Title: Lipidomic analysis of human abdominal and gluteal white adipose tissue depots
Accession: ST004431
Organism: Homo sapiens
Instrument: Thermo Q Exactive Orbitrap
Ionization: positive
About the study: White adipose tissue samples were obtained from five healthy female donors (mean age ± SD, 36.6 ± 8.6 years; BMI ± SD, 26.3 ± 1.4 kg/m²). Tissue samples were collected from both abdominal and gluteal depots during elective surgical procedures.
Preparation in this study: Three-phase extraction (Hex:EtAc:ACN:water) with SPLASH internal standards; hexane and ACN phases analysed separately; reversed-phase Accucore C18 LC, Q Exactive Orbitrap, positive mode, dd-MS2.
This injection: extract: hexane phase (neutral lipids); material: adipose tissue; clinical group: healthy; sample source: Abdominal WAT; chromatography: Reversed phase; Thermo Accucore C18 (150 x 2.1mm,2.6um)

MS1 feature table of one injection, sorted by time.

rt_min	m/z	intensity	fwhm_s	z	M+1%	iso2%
15.91	427.8471	9.9e4	147	-	-	-
15.96	810.7182	7.8e5	40	1	54	-
15.96	779.6171	1.8e5	51	-	-	-
15.96	284.9105	9.2e4	156	-	-	-
16.00	620.6347	1.2e6	11	1	48	-
16.00	815.6728	6.4e5	27	1	54	-
16.00	642.6169	4.9e5	11	-	-	-
16.00	753.6015	4.4e5	37	1	48	-
16.00	265.2166	9.7e4	319	-	-	-
16.00	308.2799	8.6e4	43	-	-	-
16.05	980.2783	8.2e5	11	1	93	85
16.05	748.6453	6.6e5	43	1	50	-
16.09	812.7320	3.9e5	32	1	50	-
16.09	817.6866	3.1e5	19	-	-	-
16.09	493.4255	2.4e5	11	-	-	-
16.09	874.7492	1.9e5	21	-	-	-
16.09	879.7051	1.6e5	32	-	-	-
16.09	1105.8622	1.4e5	13	-	-	-
16.09	388.2548	1.3e5	840	-	-	-
16.09	702.5381	1.1e5	115	-	-	-
16.14	780.6702	3.2e5	41	-	-	-
16.14	800.5628	1.7e5	24	-	-	-
16.14	782.6848	1.7e5	38	-	-	-
16.14	879.8193	1.5e5	389	-	-	-
16.14	674.4121	1.4e5	254	-	-	-
16.14	774.5463	1.3e5	19	-	-	-
16.18	932.7908	1.0e6	22	1	57	-
16.18	883.6781	5.0e5	21	1	66	-
16.18	439.3790	4.8e5	24	-	-	-
16.18	467.4098	4.6e5	13	-	-	-
16.18	937.7502	3.9e5	16	1	46	-
16.18	521.4570	2.2e5	24	-	-	-
16.18	775.6644	2.1e5	46	-	-	-
16.18	710.6948	2.1e5	30	-	-	-
16.18	465.3938	2.0e5	33	-	-	-
16.18	809.7052	1.5e5	27	-	-	-
16.18	271.2271	1.4e5	392	-	-	-
16.18	801.6822	1.2e5	30	-	-	-
16.18	257.1903	1.1e5	290	-	-	-
16.18	304.1547	9.9e4	445	-	-	-
16.18	259.1905	9.7e4	13	-	-	-
16.23	812.6770	9.4e5	46	1	62	-
16.23	911.7338	6.3e5	16	1	52	-
16.23	498.9020	5.1e5	383	-	-	-
16.23	935.7092	3.8e5	16	1	63	-
16.23	772.6452	2.5e5	14	-	-	-
16.23	754.6538	2.4e5	22	-	-	-
16.23	495.4412	2.3e5	11	-	-	-
16.23	848.7343	1.7e5	51	-	-	-
16.23	900.8026	1.4e5	392	-	-	-
16.23	826.5786	1.2e5	16	-	-	-
16.23	265.1802	1.1e5	349	-	-	-
16.27	636.6292	4.7e5	11	-	-	-
16.27	857.6630	4.3e5	16	1	48	-
16.27	902.7442	1.9e5	11	-	-	-
16.27	835.6042	1.6e5	13	-	-	-
16.27	280.1628	1.4e5	387	-	-	-
16.27	869.6642	1.4e5	16	-	-	-
16.27	491.4099	1.3e5	16	-	-	-
16.27	909.7893	1.3e5	22	-	-	-
16.27	285.2424	9.8e4	35	-	-	-
16.36	411.3469	2.7e5	35	-	-	-
16.36	422.8823	1.7e5	311	-	-	-
16.36	692.8357	1.6e5	223	-	-	-
16.36	793.7067	1.2e5	27	-	-	-
16.41	909.6937	8.3e5	19	1	58	-
16.41	437.3628	3.6e5	27	-	-	-
16.41	806.6863	3.3e5	35	1	57	-
16.41	881.7610	3.1e5	51	1	54	-
16.41	880.7583	3.1e5	46	-	-	-
16.41	800.6761	2.8e5	41	-	-	-
16.41	251.2007	2.4e5	816	-	-	-
16.41	365.1059	2.1e5	560	-	-	-
16.41	781.6740	1.8e5	35	-	-	-
16.41	710.6816	1.5e5	24	-	-	-
16.41	463.3781	1.5e5	11	-	-	-
16.45	798.6603	4.3e5	11	-	-	-
16.45	940.7965	2.6e5	68	1	53	-
16.45	956.7918	1.3e5	24	-	-	-
16.50	647.5594	2.2e5	11	-	-	-
16.50	945.7516	2.1e5	78	1	58	-
16.50	493.1229	1.5e5	387	-	-	-
16.54	855.7042	3.6e5	44	-	-	-
16.54	439.1509	1.9e5	454	-	-	-
16.54	523.4727	1.8e5	30	-	-	-
16.54	388.3423	1.2e5	54	-	-	-
16.59	838.6921	8.6e5	35	1	52	-
16.59	843.6476	3.7e5	16	1	66	-
16.59	327.3818	2.6e5	669	-	-	-
16.59	855.7439	2.3e5	57	1	76	-
16.59	824.7320	1.7e5	62	-	-	-
16.59	281.2478	1.7e5	453	-	-	-
16.59	859.7229	1.3e5	14	-	-	-
16.64	656.6322	6.6e5	14	-	-	-
16.64	843.7293	6.5e5	11	-	-	-
16.64	832.7025	3.5e5	30	1	57	-
16.64	273.1852	1.4e5	343	-	-	-
16.64	273.2621	1.4e5	381	-	-	-
16.64	420.3190	1.2e5	52	-	-	-
16.64	313.3661	1.1e5	365	-	-	-
16.68	864.7085	6.8e5	16	1	63	-
16.68	540.4697	5.7e5	25	1	52	-
16.68	902.7802	4.0e5	35	1	53	-
16.68	869.6635	3.2e5	16	1	88	-
16.68	907.7357	2.6e5	27	-	-	-
16.68	328.0817	1.8e5	367	-	-	-
16.68	251.0004	1.6e5	253	-	-	-
16.68	629.5542	1.2e5	30	-	-	-
16.68	425.3646	1.0e5	14	-	-	-
16.73	817.6323	1.5e6	14	1	56	-
16.73	745.5747	6.2e5	22	1	45	-
16.73	876.7647	5.4e5	54	1	63	-
16.73	881.7203	4.5e5	43	-	-	-
16.73	833.6063	3.6e5	14	-	-	-
16.73	488.8733	3.3e5	397	-	-	-
16.73	916.7414	2.6e5	27	-	-	-
16.73	608.6348	1.9e5	11	-	-	-
16.73	584.4740	1.4e5	384	-	-	-
16.77	368.8830	1.2e5	33	-	-	-
16.77	433.3318	1.1e5	25	-	-	-
16.77	507.1382	1.0e5	38	-	-	-
16.82	719.5592	4.0e5	19	1	54	-
16.82	565.6031	2.5e5	11	-	-	-
16.86	536.4382	1.1e6	19	1	46	-
16.86	294.9392	2.9e5	324	-	-	-
16.86	797.6066	2.9e5	32	1	61	-
16.86	430.2435	1.1e5	24	-	-	-
16.86	587.5487	1.1e5	19	-	-	-
16.91	650.6452	8.0e5	14	1	52	-
16.91	771.5910	6.0e5	22	1	50	-
16.91	732.6166	5.9e5	14	-	-	-
16.91	672.6270	4.9e5	11	1	50	-
16.91	737.5744	4.5e5	11	-	-	-
16.91	379.9170	3.2e5	403	-	-	-
16.91	354.8948	1.4e5	301	-	-	-
16.91	490.8696	1.1e5	43	-	-	-
16.91	416.3738	1.0e5	30	-	-	-
16.95	1055.2982	7.5e5	11	1	95	63
16.95	1054.2973	6.8e5	11	-	-	-
16.95	447.9047	3.6e5	507	-	-	-
16.95	830.6873	1.8e5	54	-	-	-
16.95	848.6697	1.5e5	16	-	-	-
16.95	766.6546	1.5e5	46	-	-	-
16.95	750.6302	1.4e5	46	-	-	-
16.95	351.0994	1.4e5	43	-	-	-
16.95	640.5868	9.9e4	30	-	-	-
17.00	279.1594	8.4e5	456	-	-	-
17.00	362.9266	8.2e5	456	-	-	-
17.00	329.0054	7.0e5	458	-	-	-
17.00	420.8855	4.9e5	395	-	-	-
17.00	622.6504	2.8e5	14	-	-	-
17.00	571.4286	1.4e5	35	-	-	-
17.04	913.6675	6.9e5	16	1	55	-
17.04	885.6938	5.0e5	35	1	50	-
17.04	887.6528	4.3e5	27	1	51	-
17.04	352.8979	4.1e5	403	-	-	-
17.04	744.6543	2.8e5	11	-	-	-
17.04	515.8925	2.5e5	467	-	-	-
17.04	425.1350	2.3e5	496	-	-	-
17.04	890.7276	2.2e5	19	-	-	-
17.04	823.6231	1.9e5	22	-	-	-
17.04	702.8641	1.5e5	226	-	-	-
17.09	807.6480	1.1e6	27	1	49	12
17.09	924.7693	9.3e5	38	-	-	-
17.09	861.6364	7.7e5	27	1	53	-
17.09	270.9780	1.9e5	403	-	-	-
17.09	410.8568	1.7e5	373	-	-	-
17.13	313.1437	8.1e5	456	-	-	-
17.13	942.7547	3.7e5	27	1	67	-
17.13	331.0024	2.6e5	453	-	-	-
17.13	556.8607	2.5e5	309	-	-	-
17.13	624.8482	2.4e5	229	-	-	-
17.18	937.7246	8.7e5	16	1	63	34
17.18	327.0084	7.3e5	456	-	-	-
17.18	908.7902	5.2e5	30	1	72	25
17.18	833.6631	4.5e5	24	-	-	-
17.18	859.6781	3.9e5	53	1	62	-
17.18	566.8896	3.4e5	303	-	-	-
17.18	856.7050	2.5e5	78	-	-	-
17.18	882.7702	1.7e5	13	-	-	-
17.18	947.8432	1.2e5	19	-	-	-
17.22	828.7074	1.4e6	48	1	62	-
17.22	850.7494	5.4e5	13	1	60	-
17.22	369.1254	5.4e5	458	1	25	-
17.22	948.7747	2.3e5	40	-	-	-
17.22	275.2583	1.4e5	46	-	-	-
17.22	665.4598	1.4e5	16	-	-	-
17.27	942.8104	6.2e5	43	1	58	-
17.27	769.7027	3.0e5	32	-	-	-
17.27	354.2853	2.4e5	443	-	-	-
17.27	812.7298	2.2e5	13	-	-	-
17.27	883.7765	1.9e5	30	-	-	-
17.31	549.4884	9.1e5	21	1	52	-
17.31	826.6898	5.7e5	16	-	-	-
17.31	801.5741	5.5e5	13	-	-	-
17.31	269.2113	4.6e5	408	-	-	-
17.31	828.5931	4.4e5	32	1	74	-
17.31	721.6357	3.0e5	13	1	67	-
17.31	781.7096	2.4e5	11	-	-	-
17.31	947.5754	2.2e5	11	-	-	-
17.31	453.3257	2.1e5	335	-	-	-
17.31	256.2636	1.2e5	75	-	-	-
17.35	808.7019	1.1e6	21	1	52	-
17.35	863.6332	9.4e5	13	1	56	-
17.35	861.7363	5.4e5	50	-	-	-
17.35	601.5196	4.3e5	21	-	-	-
17.35	573.4898	2.6e5	16	-	-	-
17.35	931.6211	2.4e5	21	-	-	-
17.35	372.3195	2.4e5	145	-	-	-
17.35	265.1798	1.4e5	27	-	-	-
17.40	465.3941	1.3e6	18	1	46	-
17.40	547.4725	7.5e5	13	-	-	-
17.40	379.2522	1.9e5	24	-	-	-
17.44	519.4414	1.1e6	16	1	38	-
17.44	764.7340	1.0e6	24	-	-	-
17.44	764.5831	8.2e5	16	-	-	-
17.44	782.6860	6.3e5	16	1	68	-
17.44	931.8130	6.3e5	13	-	-	-
17.44	930.8112	6.3e5	18	-	-	-
17.44	934.8059	5.6e5	16	1	59	-
17.44	827.5897	3.8e5	21	-	-	-
17.44	905.6077	3.4e5	21	-	-	-
17.44	881.6261	2.6e5	21	-	-	-
17.44	729.5193	2.4e5	32	-	-	-
17.44	277.1285	1.9e5	295	-	-	-
17.44	308.2796	1.6e5	67	-	-	-
17.49	523.4728	1.4e6	13	1	31	-
17.49	491.4099	1.4e6	19	1	30	-
17.49	575.5041	8.7e5	19	1	49	-
17.49	749.5622	7.8e5	11	-	-	-
17.49	854.6079	5.0e5	29	1	48	-
17.49	857.7170	2.9e5	78	-	-	-
17.49	615.4554	2.1e5	26	-	-	-
17.49	637.3057	2.1e5	89	-	-	-
17.49	949.7814	2.0e5	32	-	-	-
17.49	938.7796	1.7e5	16	-	-	-
17.53	852.7624	7.0e5	26	1	52	-
17.53	764.7705	5.0e5	26	-	-	-
17.53	932.8291	5.0e5	21	-	-	-
17.53	799.6807	3.4e5	21	-	-	-
17.53	916.7487	2.8e5	11	-	-	-
17.53	769.5578	2.5e5	26	-	-	-
17.53	973.5948	2.2e5	18	-	-	-
17.53	263.2370	1.9e5	40	-	-	-
17.57	889.6485	8.4e5	16	1	63	-
17.57	816.7719	7.0e5	26	1	63	-
17.57	880.7934	6.4e5	42	1	56	-
17.57	816.6051	4.1e5	24	-	-	-
17.57	847.7493	3.1e5	53	-	-	-
17.57	968.7715	2.7e5	16	-	-	-
17.57	879.6211	2.6e5	24	-	-	-
17.57	807.6465	1.6e5	16	-	-	-
17.62	854.7236	1.4e6	50	1	66	-
17.62	863.6914	1.2e6	11	1	76	29
17.62	909.7522	9.2e5	19	-	-	-
17.62	906.6440	2.7e5	21	-	-	-
17.62	328.0815	1.9e5	45	-	-	-
17.66	906.8097	1.2e6	37	1	55	-
17.66	774.6629	2.5e5	11	-	-	-
17.66	833.6623	2.3e5	32	-	-	-
17.71	1128.3159	8.2e5	11	1	110	98
17.71	854.7750	2.4e5	37	-	-	-
17.75	842.7906	5.0e5	21	1	50	-
17.75	880.6272	3.1e5	32	-	-	-
17.75	773.6645	2.7e5	11	-	-	-
17.79	878.7781	1.4e6	45	1	60	-
17.79	860.7322	8.5e5	66	-	-	-
17.79	941.6830	3.9e5	19	-	-	-
17.79	453.3258	2.0e5	37	-	-	-
17.79	267.1722	1.8e5	40	-	-	-
17.84	897.6929	1.5e6	13	-	-	-
17.84	861.6390	5.9e5	19	-	-	-
17.84	967.6987	5.7e5	24	1	71	-
17.84	913.6678	2.9e5	21	-	-	-
17.84	340.3574	2.3e5	50	-	-	-
17.84	551.5037	2.1e5	48	-	-	-
17.84	774.7331	2.1e5	13	-	-	-
17.84	958.6756	1.9e5	27	-	-	-
17.84	280.1627	1.8e5	40	-	-	-
17.88	944.8265	1.2e6	32	-	-	-
17.88	886.7464	1.2e6	48	-	-	-
17.88	942.7560	3.1e5	13	-	-	-
17.88	507.4415	1.9e5	11	-	-	-
17.88	299.2583	1.8e5	40	-	-	-
17.88	957.6697	1.3e5	19	-	-	-
17.93	773.6061	1.4e6	16	1	50	17
17.93	949.7260	8.9e5	21	1	66	-
17.93	752.6057	3.2e5	16	-	-	-
17.93	343.1316	2.5e5	43	-	-	-
17.93	625.2368	2.2e5	45	-	-	-
17.93	311.9293	1.9e5	19	-	-	-
17.93	965.7016	1.9e5	16	1	94	-
17.97	825.6386	1.2e6	21	1	57	22
17.97	430.9144	8.9e5	456	-	-	-
17.97	868.6261	1.9e5	11	-	-	-
17.97	637.3069	1.8e5	27	-	-	-
18.02	747.5908	9.0e5	19	1	47	-
18.02	946.8394	7.6e5	40	1	63	-
18.02	939.7403	6.3e5	19	1	46	-
18.02	776.7506	5.7e5	13	1	59	-
18.02	885.6927	2.5e5	29	1	65	-
18.02	481.4256	2.2e5	27	-	-	-
18.02	447.3474	2.1e5	43	-	-	-
18.02	453.3953	2.0e5	29	-	-	-
18.02	328.2482	1.8e5	58	-	-	-
18.02	779.6215	1.6e5	13	-	-	-
18.06	942.7013	5.2e5	24	-	-	-
18.06	971.7911	2.9e5	32	-	-	-
18.06	750.7345	2.6e5	16	-	-	-
18.06	923.8475	1.9e5	11	-	-	-
18.06	515.8921	1.7e5	37	-	-	-
18.11	413.2666	1.3e6	29	-	-	-
18.11	877.6684	4.0e5	19	1	58	-
18.11	379.9168	2.8e5	48	-	-	-
18.11	314.1470	2.0e5	21	-	-	-
18.11	270.9778	1.8e5	40	-	-	-
18.15	923.7104	9.5e5	11	1	77	-
18.15	913.7251	9.2e5	19	1	60	-
18.15	910.7475	8.6e5	16	1	62	-
18.15	858.7174	8.4e5	21	1	62	-
18.15	851.6535	7.9e5	21	1	57	-
18.15	939.6883	3.6e5	13	-	-	-
18.15	301.1413	3.4e5	43	-	-	-
18.15	634.8769	2.5e5	284	-	-	-
18.15	335.1255	2.5e5	35	-	-	-
18.15	940.7964	2.2e5	50	-	-	-
18.15	909.8287	2.2e5	16	-	-	-
18.15	624.8478	1.8e5	35	-	-	-
18.15	385.1787	1.7e5	40	-	-	-
18.15	393.2980	1.6e5	13	-	-	-
18.15	420.3190	1.4e5	16	-	-	-
18.19	327.0783	8.6e5	456	-	-	-
18.19	941.6981	8.4e5	21	-	-	-
18.19	945.8309	6.3e5	58	-	-	-
18.19	802.7662	5.3e5	16	1	60	-
18.19	873.7454	4.5e5	24	1	62	-
18.19	885.7731	3.0e5	19	-	-	-
18.19	556.8603	2.1e5	43	-	-	-
18.19	972.7966	2.0e5	24	-	-	-
18.19	379.2518	1.6e5	21	-	-	-
18.24	887.7096	1.2e6	13	1	56	-
18.24	949.7891	1.1e6	42	1	40	18
18.24	951.7408	8.0e5	11	1	69	46
18.24	868.8062	5.0e5	21	-	-	-
18.24	932.7695	3.3e5	13	1	81	-
18.24	943.7015	3.1e5	21	-	-	-
18.24	904.8339	2.2e5	35	-	-	-
18.24	752.6435	2.0e5	11	-	-	-
18.24	936.8232	1.7e5	16	-	-	-
18.28	884.7325	1.2e6	11	1	78	-
18.28	880.7395	1.0e6	29	1	66	-
18.28	312.3627	6.5e5	492	-	-	-
18.28	902.8175	5.5e5	461	-	-	-
18.28	273.1676	3.5e5	634	-	-	-
18.28	343.2957	2.6e5	878	-	-	-
18.33	866.6553	1.2e6	16	-	-	-
18.33	882.6434	7.5e5	24	-	-	-
18.33	603.5336	6.7e5	16	-	-	-
18.33	849.7742	6.2e5	351	-	-	-
18.33	604.5389	4.4e5	13	-	-	-
18.33	488.4829	3.1e5	16	-	-	-
18.37	906.7557	1.1e6	29	1	64	-
18.37	855.7259	5.7e5	21	-	-	-
18.41	350.3268	1.8e5	469	-	-	-
18.46	573.4875	1.2e6	21	-	-	-
18.46	749.6656	9.9e5	18	-	-	-
18.46	900.8024	4.1e5	13	-	-	-
18.46	447.2789	3.9e5	184	-	-	-
18.50	970.7855	7.7e5	24	1	79	-
18.50	305.3033	3.8e5	149	-	-	-
18.55	802.6996	7.6e5	29	-	-	-
18.55	775.6834	6.1e5	31	-	-	-
18.55	396.3670	2.8e5	127	-	-	-
18.59	761.6041	1.3e6	16	1	61	-
18.59	545.4574	1.3e6	21	1	35	-
18.59	852.7017	9.8e5	37	-	-	-
18.59	810.7182	8.3e5	24	-	-	-
18.59	574.4903	4.5e5	42	-	-	-
18.59	419.2469	4.0e5	37	-	-	-
18.63	599.5027	1.3e6	18	1	32	-
18.63	944.7692	1.1e6	10	-	-	-
18.63	509.3893	3.5e5	31	-	-	-
18.63	263.2369	2.9e5	31	-	-	-
18.63	380.3372	2.6e5	39	-	-	-
18.68	587.5538	1.4e6	13	-	-	-
18.68	551.5031	8.2e5	16	-	-	-
18.68	604.5805	6.7e5	10	-	-	-
18.68	880.7919	5.3e5	16	-	-	-
18.68	286.2377	2.9e5	34	-	-	-
18.72	395.3639	9.7e5	229	-	-	-
18.72	844.8704	5.7e5	16	-	-	-
18.72	355.2842	3.0e5	42	-	-	-
18.76	926.8097	1.5e6	16	-	-	-
18.76	844.6309	1.3e6	37	-	-	-
18.76	879.7434	1.2e6	23	-	-	-
18.76	827.7093	1.0e6	42	-	-	-
18.76	828.7184	1.0e6	21	-	-	-
18.76	887.7523	7.0e5	10	-	-	-
18.81	914.7802	1.1e6	55	1	69	-
18.81	916.7944	1.1e6	21	-	-	-
